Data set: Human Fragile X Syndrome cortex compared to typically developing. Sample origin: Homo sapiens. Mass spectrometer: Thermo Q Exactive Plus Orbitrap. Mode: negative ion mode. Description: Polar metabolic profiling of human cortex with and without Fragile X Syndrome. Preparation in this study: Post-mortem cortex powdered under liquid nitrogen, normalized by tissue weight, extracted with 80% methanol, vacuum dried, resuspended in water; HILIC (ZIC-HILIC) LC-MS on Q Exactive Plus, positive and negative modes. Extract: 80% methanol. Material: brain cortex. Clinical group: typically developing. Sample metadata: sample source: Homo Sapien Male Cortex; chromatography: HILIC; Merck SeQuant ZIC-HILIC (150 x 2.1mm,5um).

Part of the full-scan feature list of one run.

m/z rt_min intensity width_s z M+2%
261.646 1.64 5.8e4 18 - -
455.242 1.64 4.7e4 16 1 -
918.388 1.64 4.4e4 7 - -
910.975 1.64 4.3e4 12 - -
105.115 1.64 3.4e4 9 - -
78.966 1.64 3.1e4 6 - -
233.002 1.64 3.1e4 9 - -
313.165 1.65 5.4e4 28 1 -
327.164 1.65 4.3e4 13 1 -
299.259 1.65 3.7e4 22 1 -
924.488 1.66 3.1e5 12 2 -
103.500 1.66 2.4e5 13 - -
947.018 1.66 2.4e5 15 - -
103.669 1.66 1.6e5 13 - -
103.611 1.66 1.3e5 12 - -
643.290 1.66 9.2e4 18 - -
942.485 1.66 7.0e4 20 2 -
972.533 1.66 5.7e4 9 2 -
612.321 1.66 5.5e4 12 - -
255.219 1.66 5.1e4 26 - -
284.223 1.66 4.8e4 17 - -
481.314 1.66 4.1e4 28 - -
367.158 1.66 3.9e4 13 - -
904.971 1.66 3.9e4 6 - -
229.373 1.66 3.1e4 7 - -
126.030 1.66 3.0e4 10 - -
255.246 1.67 4.0e4 12 - -
599.371 1.67 3.7e4 22 - -
599.361 1.67 2.9e4 15 - -
611.317 1.69 2.2e5 10 3 -
598.309 1.69 1.4e5 18 - -
918.058 1.69 7.9e4 12 - -
918.077 1.69 7.9e4 13 2 -
945.004 1.69 7.2e4 13 - -
917.556 1.69 7.1e4 13 3 -
335.223 1.69 6.9e4 13 1 -
82.040 1.69 5.8e4 12 - -
281.143 1.69 4.6e4 9 - -
369.174 1.69 4.3e4 12 1 -
453.282 1.69 3.8e4 23 - -
630.005 1.69 3.0e4 10 3 -
86.023 1.69 3.0e4 7 - -
287.106 1.69 2.8e4 10 - -
611.986 1.69 1.3e5 12 - -
478.294 1.69 1.0e5 25 - -
252.073 1.69 6.5e4 10 - -
393.055 1.69 3.8e4 16 - -
546.285 1.69 3.2e4 28 - -
251.096 1.69 2.9e4 10 - -
121.028 1.71 2.5e5 51 - -
103.555 1.71 2.0e5 12 - -
248.080 1.71 1.1e5 14 2 -
271.228 1.71 1.0e5 17 1 -
585.305 1.71 8.3e4 20 1 -
152.995 1.71 7.4e4 23 - -
941.002 1.71 7.1e4 16 - -
236.096 1.71 7.1e4 9 - -
313.239 1.71 5.4e4 19 - -
355.161 1.71 5.3e4 15 - -
595.290 1.71 4.7e4 20 1 -
81.044 1.71 4.5e4 12 - -
260.638 1.71 4.2e4 15 - -
255.197 1.71 4.1e4 12 - -
483.319 1.71 4.0e4 20 1 -
107.024 1.71 3.9e4 7 - -
311.223 1.71 3.8e4 19 - -
243.116 1.71 3.2e4 10 - -
239.165 1.71 2.9e4 15 - -
569.273 1.72 2.2e5 23 - -
239.129 1.72 5.6e4 19 - -
244.138 1.72 4.1e4 10 - -
500.279 1.72 3.8e4 28 - -
349.202 1.72 2.8e4 16 - -
926.487 1.74 8.8e4 16 2 -
117.018 1.74 6.8e4 32 - -
221.154 1.74 6.6e4 29 - -
928.974 1.74 6.1e4 20 - -
207.139 1.74 5.3e4 17 - -
197.154 1.74 5.2e4 9 - -
283.192 1.74 4.4e4 13 - -
241.181 1.74 4.2e4 17 - -
257.176 1.74 3.9e4 26 - -
165.018 1.74 3.9e4 9 - -
943.991 1.74 3.3e4 9 - -
544.268 1.74 6.2e4 24 - -
249.149 1.74 4.5e4 22 - -
269.140 1.76 3.0e5 9 1 -
167.143 1.76 1.1e5 12 - -
496.268 1.76 7.2e4 23 - -
195.138 1.76 6.8e4 13 - -
288.128 1.76 5.0e4 9 - -
177.055 1.76 3.9e4 12 - -
410.240 1.76 3.8e4 25 - -
241.054 1.76 3.5e4 7 - -
77.968 1.76 3.5e4 12 - -
336.128 1.77 9.0e4 10 - -
435.252 1.77 8.8e4 22 1 -
436.283 1.77 5.9e4 22 1 -
494.326 1.77 3.3e4 23 - -
241.072 1.77 3.2e4 10 - -
